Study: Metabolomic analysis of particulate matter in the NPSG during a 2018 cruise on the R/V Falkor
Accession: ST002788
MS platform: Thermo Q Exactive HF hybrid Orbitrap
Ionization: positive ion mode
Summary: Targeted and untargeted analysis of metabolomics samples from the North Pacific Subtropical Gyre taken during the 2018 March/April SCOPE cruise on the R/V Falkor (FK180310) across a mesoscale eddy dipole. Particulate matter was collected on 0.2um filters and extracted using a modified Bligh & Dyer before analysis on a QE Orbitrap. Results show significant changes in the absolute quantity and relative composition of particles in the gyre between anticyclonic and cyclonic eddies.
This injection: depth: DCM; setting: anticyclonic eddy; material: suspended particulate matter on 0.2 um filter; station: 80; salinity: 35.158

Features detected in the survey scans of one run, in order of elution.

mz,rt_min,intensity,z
141.000,11.71,4.0e4,-
116.119,11.71,3.6e4,-
272.149,11.72,4.5e4,-
207.102,11.72,4.5e4,-
335.189,11.72,4.2e4,-
101.071,11.72,3.7e4,-
285.133,11.72,3.5e4,-
149.060,11.74,5.2e4,-
122.547,11.74,4.7e4,-
383.400,11.74,4.6e4,-
157.029,11.74,4.4e4,-
327.180,11.74,3.7e4,-
95.049,11.75,6.4e4,-
337.205,11.75,4.8e4,-
310.310,11.75,4.4e4,-
159.117,11.75,4.2e4,-
101.985,11.75,3.6e4,-
161.133,11.75,3.5e4,-
177.091,11.77,5.2e4,-
198.149,11.77,5.0e4,-
165.128,11.78,5.7e4,-
126.035,11.78,5.3e4,-
184.105,11.78,4.2e4,-
260.186,11.78,4.2e4,-
96.089,11.78,3.8e4,-
224.037,11.81,5.3e4,-
172.116,11.81,3.7e4,-
404.264,11.83,5.7e4,-
438.270,11.83,4.2e4,-
216.123,11.83,3.9e4,-
115.557,11.83,3.7e4,-
183.035,11.84,5.0e4,-
97.040,11.84,4.4e4,-
344.207,11.84,3.9e4,-
179.997,11.86,5.2e4,-
207.073,11.86,5.1e4,-
119.069,11.86,5.0e4,-
251.164,11.86,4.5e4,-
336.238,11.86,4.4e4,-
233.915,11.87,8.9e4,-
